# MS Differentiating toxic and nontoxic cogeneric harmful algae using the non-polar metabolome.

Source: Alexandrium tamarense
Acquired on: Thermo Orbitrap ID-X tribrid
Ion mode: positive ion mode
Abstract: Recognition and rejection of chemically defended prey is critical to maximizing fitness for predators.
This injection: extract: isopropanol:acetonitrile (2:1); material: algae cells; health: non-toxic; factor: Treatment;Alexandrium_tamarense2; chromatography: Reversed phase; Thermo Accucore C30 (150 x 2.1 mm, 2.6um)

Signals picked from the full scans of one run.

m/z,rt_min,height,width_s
655.539,5.23,1.9e6,6
638.656,5.23,1.3e6,6
950.687,5.23,9.6e5,4
720.662,5.23,8.5e5,8
625.643,5.23,7.7e5,2
991.663,5.23,7.2e5,5
590.514,5.24,2.9e6,12
624.640,5.24,1.5e6,5
678.614,5.24,1.3e6,7
884.661,5.24,6.3e5,6
607.541,5.25,1.2e6,6
582.593,5.25,7.1e5,4
537.535,5.26,4.0e6,4
1068.669,5.26,1.0e6,5
527.482,5.26,9.1e5,4
681.468,5.26,9.1e5,4
656.542,5.26,7.6e5,6
1080.786,5.26,6.9e5,6
900.671,5.26,6.4e5,3
562.483,5.27,5.2e6,4
1010.708,5.27,2.6e6,4
290.220,5.27,1.2e6,4
629.454,5.27,1.1e6,5
538.483,5.27,1.1e6,4
257.190,5.27,1.1e6,5
966.682,5.27,9.6e5,13
521.456,5.27,8.0e5,4
1038.739,5.27,6.2e5,6
636.556,5.28,3.9e6,4
1199.016,5.28,1.5e6,4
313.274,5.28,1.4e6,4
578.514,5.28,1.3e6,5
239.179,5.28,8.3e5,4
567.438,5.28,7.7e5,6
652.532,5.28,7.0e5,4
624.556,5.29,2.0e6,4
335.258,5.29,1.6e6,4
799.605,5.29,1.5e6,4
874.677,5.29,1.4e6,4
898.656,5.29,8.6e5,10
928.724,5.29,7.1e5,6
914.687,5.29,6.6e5,4
902.708,5.29,6.3e5,4
792.575,5.30,4.5e6,5
950.687,5.30,1.7e6,9
998.647,5.30,1.4e6,2
1500.029,5.30,1.3e6,3
1482.019,5.30,7.6e5,3
659.572,5.30,3.3e6,6
1522.011,5.30,1.7e6,4
894.528,5.30,7.2e5,4
704.630,5.30,6.9e5,6
908.530,5.31,4.9e6,6
912.539,5.31,3.4e6,5
515.413,5.31,2.2e6,5
1229.987,5.31,1.3e6,4
1818.068,5.31,1.2e6,3
1545.087,5.31,6.3e5,3
1010.658,5.32,3.9e6,4
931.520,5.32,2.7e6,5
1088.834,5.32,2.6e6,4
560.471,5.32,2.3e6,5
954.596,5.32,1.2e6,4
537.395,5.32,1.1e6,4
602.518,5.32,9.6e5,5
732.578,5.32,9.1e5,8
982.627,5.32,7.7e5,4
746.677,5.32,7.5e5,5
926.687,5.32,7.1e5,14
999.643,5.32,7.0e5,3
599.504,5.32,6.2e5,5
639.496,5.33,3.0e6,4
617.514,5.33,7.1e5,5
681.554,5.33,6.5e5,7
662.572,5.34,8.1e5,5
591.518,5.36,1.2e6,12
952.724,5.36,7.8e5,5
788.619,5.36,7.5e5,3
1253.987,5.36,6.5e5,3
1280.003,5.36,6.4e5,3
765.543,5.36,6.3e5,5
632.561,5.37,2.2e6,5
564.535,5.37,1.1e6,4
882.625,5.37,7.6e5,5
627.640,5.37,6.9e5,3
289.216,5.38,5.4e6,5
562.483,5.38,2.8e6,6
924.692,5.38,2.1e6,5
719.593,5.38,1.7e6,6
613.624,5.38,1.7e6,4
949.675,5.38,1.1e6,10
646.577,5.38,7.9e5,5
679.470,5.39,1.7e6,7
1142.823,5.39,8.5e5,6
800.617,5.39,6.8e5,6
899.659,5.39,6.1e5,9
1299.047,5.40,3.6e6,5
735.661,5.40,1.6e6,4
702.547,5.40,6.4e5,6
385.274,5.41,1.4e6,7
860.661,5.41,1.3e6,6
685.552,5.41,9.3e5,3
731.484,5.41,6.8e5,5
908.740,5.41,6.3e5,4
962.708,5.41,1.7e6,8
968.697,5.41,9.4e5,11
928.533,5.42,1.7e6,4
311.237,5.42,1.5e6,7
1566.039,5.42,1.3e6,4
735.734,5.42,1.1e6,7
680.473,5.42,1.0e6,6
866.651,5.42,6.5e5,10
924.525,5.43,2.3e6,4
907.522,5.43,2.2e6,5
173.448,5.43,9.7e5,6
756.578,5.43,7.0e5,6
632.525,5.44,3.0e6,6
936.692,5.44,9.3e5,7
536.504,5.44,8.7e5,6
1012.637,5.44,7.7e5,4
173.449,5.44,6.7e5,8
1330.018,5.45,4.7e6,4
782.593,5.45,4.2e6,5
1325.063,5.45,2.2e6,3
923.553,5.45,1.5e6,5
779.565,5.45,1.4e6,5
937.696,5.45,1.0e6,4
452.483,5.45,7.0e5,4
736.737,5.45,6.5e5,7
649.519,5.46,2.8e6,4
948.671,5.46,1.7e6,10
693.614,5.46,1.1e6,6
764.640,5.46,8.6e5,4
900.671,5.46,8.0e5,7
339.289,5.47,4.2e6,5
719.630,5.47,8.9e5,4
992.698,5.47,8.9e5,8
944.698,5.47,6.9e5,3
1042.792,5.47,6.1e5,6
1356.034,5.48,3.2e6,5
705.486,5.48,1.4e6,5
711.567,5.48,1.2e6,6
886.677,5.49,4.7e6,4
1351.078,5.49,9.3e5,4
1012.724,5.50,5.6e6,4
814.632,5.50,7.8e5,6
1082.802,5.51,3.6e6,4
956.755,5.51,2.4e6,5
1096.817,5.51,2.3e6,4
970.771,5.51,1.9e6,4
914.708,5.51,1.3e6,4
815.559,5.52,3.9e6,6
593.456,5.52,2.6e6,4
1040.755,5.52,1.7e6,5
910.677,5.52,1.4e6,6
838.634,5.52,4.0e6,4
610.483,5.52,4.0e6,4
980.755,5.52,9.4e5,5
976.702,5.52,6.4e5,23
792.575,5.53,2.0e6,5
436.342,5.53,1.4e6,7
638.514,5.53,7.3e5,4
994.771,5.53,7.0e5,5
478.389,5.54,1.6e6,9
616.530,5.55,7.2e5,6
840.573,5.56,8.5e5,5
733.609,5.57,1.8e6,6
820.607,5.59,8.2e5,6
800.604,5.60,1.0e6,2
814.619,5.60,6.8e5,2
413.266,5.60,6.1e5,7
558.509,5.61,2.7e6,5
523.472,5.61,1.3e6,4
1098.984,5.62,9.7e5,3
808.608,5.64,6.9e5,11
1129.955,5.64,4.1e6,4
1125.000,5.64,6.8e5,4
173.448,5.64,6.1e5,10
483.516,5.65,2.1e6,3
583.633,5.65,1.4e6,5
900.693,5.65,9.1e5,6
638.572,5.65,7.0e5,6
1094.729,5.66,7.7e5,4
824.661,5.66,7.4e5,4
549.488,5.67,2.8e6,4
994.713,5.67,9.9e5,8
1497.171,5.67,7.8e5,3
1326.866,5.67,7.3e5,4
1151.016,5.68,1.1e6,4
1048.000,5.69,1.3e6,5
800.604,5.69,1.2e6,2
920.697,5.69,7.6e5,8
588.499,5.69,7.6e5,17
952.703,5.69,7.1e5,17
673.588,5.69,6.7e5,4
962.011,5.70,1.6e6,6
871.787,5.70,9.7e5,7
682.562,5.70,7.1e5,6
928.723,5.70,6.9e5,6
948.671,5.70,6.5e5,8
1069.982,5.70,6.4e5,6
926.708,5.70,6.4e5,5
832.607,5.71,1.6e6,6
1205.987,5.71,1.2e6,4
938.708,5.71,1.2e6,4
503.491,5.71,7.1e5,7
507.525,5.72,3.2e6,4
639.496,5.72,2.5e6,4
715.527,5.72,2.2e6,5
526.567,5.72,1.5e6,8
594.630,5.72,1.4e6,3
1232.003,5.72,1.1e6,3
738.604,5.72,9.8e5,5
693.614,5.72,9.3e5,4
708.597,5.72,8.9e5,7
608.645,5.72,8.8e5,4
729.576,5.72,7.4e5,4
1008.786,5.72,7.4e5,5
689.591,5.72,6.5e5,4
1058.802,5.73,4.8e6,4
665.512,5.73,4.2e6,4
1016.755,5.73,2.2e6,4
849.517,5.73,2.1e6,4
643.530,5.73,1.0e6,4
758.593,5.73,6.4e5,6
755.591,5.74,4.5e6,4
778.667,5.74,2.9e6,4
1072.818,5.74,2.8e6,5
993.679,5.74,7.6e5,4
820.714,5.75,2.0e6,4
688.588,5.75,1.3e6,4
1420.049,5.75,1.0e6,4
907.522,5.75,5.2e6,4
938.541,5.75,3.6e6,5
766.577,5.75,2.3e6,6
912.693,5.75,1.2e6,6
970.713,5.75,6.6e5,6
1026.653,5.76,5.6e6,5
1040.669,5.76,3.9e6,4
942.549,5.76,3.1e6,4
961.530,5.76,2.0e6,5
707.594,5.76,1.4e6,7
982.771,5.76,1.3e6,5
834.730,5.76,8.0e5,4
1878.088,5.76,7.5e5,4
940.724,5.77,6.8e5,6
996.786,5.77,6.8e5,6
686.572,5.79,3.4e6,5
1122.833,5.80,4.7e6,5
1066.770,5.80,4.0e6,5
560.504,5.80,1.2e6,4
630.582,5.80,1.0e6,4
1043.695,5.81,1.6e6,5
588.535,5.81,1.1e6,4
566.551,5.82,8.9e5,5
672.593,5.84,3.2e6,5
812.619,5.84,8.5e5,6
649.517,5.85,3.2e6,4
616.551,5.85,7.6e5,6
758.222,5.86,3.3e6,5
614.514,5.86,8.0e5,4
545.454,5.86,7.2e5,5
806.591,5.86,6.7e5,6
568.530,5.87,1.8e6,6
540.499,5.87,9.7e5,5
798.682,5.87,7.6e5,6
638.572,5.87,8.7e5,4
683.484,5.87,6.3e5,5
1208.003,5.88,2.1e6,4
523.472,5.88,1.8e6,5
575.503,5.88,1.4e6,4
507.525,5.88,8.3e5,5
1084.839,5.88,7.1e5,4
436.342,5.89,1.5e6,45
413.266,5.91,6.3e5,40
287.237,5.92,8.2e5,5
636.556,5.93,2.6e6,5
630.582,5.94,9.1e5,6
641.512,5.94,7.3e5,5
762.603,5.98,1.7e6,5
865.511,5.98,6.4e5,4
888.693,5.99,3.4e6,5
916.724,5.99,2.7e6,4
893.648,5.99,1.2e6,5
958.771,5.99,4.9e6,4
972.786,5.99,3.3e6,4
660.556,6.01,1.9e6,6
560.504,6.01,1.1e6,6
588.535,6.01,1.1e6,9
996.786,6.05,8.9e5,7
1022.802,6.07,4.8e6,6
982.771,6.07,1.5e6,6
966.739,6.08,4.0e6,7
943.663,6.08,1.7e6,6
614.514,6.08,8.7e5,4
642.546,6.08,6.8e5,4
1166.754,6.08,6.3e5,6
912.693,6.09,1.0e6,7
610.541,6.11,1.9e6,6
747.625,6.11,9.8e5,5
769.607,6.11,9.6e5,4
792.683,6.11,6.4e5,4
1004.734,6.11,6.2e5,13
629.551,6.12,1.7e6,4
930.739,6.12,1.3e6,4
1110.833,6.12,1.1e6,4
1040.755,6.12,1.0e6,4
1244.039,6.12,7.7e5,4
972.786,6.12,7.5e5,6
1124.849,6.12,6.4e5,5
673.588,6.12,6.3e5,6
1280.075,6.13,2.3e6,4
902.708,6.13,1.4e6,4
907.663,6.13,9.5e5,4
351.253,6.13,8.9e5,6
615.496,6.13,6.4e5,6
584.525,6.14,6.7e5,4
590.549,6.14,6.5e5,4
667.506,6.14,6.4e5,4
716.655,6.14,6.2e5,5
832.606,6.17,2.7e6,6
952.703,6.17,7.5e5,8
980.734,6.17,7.2e5,7
966.572,6.18,5.0e6,2
652.672,6.18,4.1e6,5
666.687,6.18,3.6e6,5
610.625,6.18,1.4e6,4
820.607,6.18,9.2e5,5
970.580,6.18,7.6e5,6
565.567,6.19,4.1e6,5
1054.684,6.20,3.0e6,4
636.556,6.20,2.3e6,5
1068.700,6.20,2.1e6,4
957.679,6.20,1.4e6,6
952.724,6.21,1.9e6,6
980.755,6.21,1.7e6,6
736.588,6.21,6.6e5,5
830.687,6.22,2.4e6,4
760.609,6.22,2.0e6,4
594.546,6.22,6.4e5,4
1036.818,6.22,6.3e5,6
844.703,6.22,1.5e6,4
788.640,6.22,1.2e6,6
958.771,6.27,1.4e6,4
1018.771,6.27,1.2e6,5
888.692,6.27,1.1e6,4
972.786,6.27,8.8e5,4
916.724,6.27,7.6e5,3
990.739,6.28,1.9e6,4
1074.833,6.28,1.4e6,5
1070.823,6.28,7.2e5,4
1060.818,6.29,2.1e6,5
784.666,6.29,1.1e6,6
616.509,6.30,9.7e5,5
925.488,6.31,3.4e6,4
1030.603,6.31,1.0e6,4
810.625,6.32,3.2e6,4
712.588,6.32,3.0e6,4
959.493,6.32,1.3e6,4
838.656,6.32,1.3e6,4
965.481,6.32,8.4e5,4
792.672,6.32,8.3e5,4
1360.065,6.32,6.1e5,4
914.708,6.33,5.3e6,4
691.527,6.33,4.4e6,5
998.802,6.33,3.7e6,4
880.703,6.33,3.1e6,4
942.739,6.33,2.7e6,4
894.718,6.33,2.0e6,4
919.664,6.33,9.4e5,6
669.546,6.33,6.6e5,4
838.677,6.33,4.7e6,4
908.755,6.33,4.7e6,4
922.771,6.33,3.1e6,4
644.561,6.33,2.8e6,4
714.603,6.33,2.2e6,5
866.708,6.33,2.0e6,4
938.708,6.34,2.7e6,5
1010.802,6.34,2.4e6,4
660.556,6.34,2.1e6,6
940.724,6.34,1.9e6,5
1024.817,6.34,1.3e6,3
843.632,6.34,7.7e5,5
769.607,6.34,7.4e5,6
920.734,6.34,6.9e5,6
900.729,6.35,2.9e6,4
906.718,6.35,1.5e6,5
966.739,6.35,1.3e6,5
836.640,6.35,1.1e6,4
968.755,6.35,1.1e6,4
590.551,6.35,7.0e5,4
1008.786,6.36,2.5e6,5
1022.802,6.36,1.6e6,5
748.628,6.36,1.3e6,6
964.724,6.37,1.6e6,9
1034.802,6.37,1.3e6,6
1048.818,6.37,8.5e5,7
747.625,6.39,2.6e6,7
932.734,6.39,6.8e5,10
1166.787,6.39,6.4e5,4
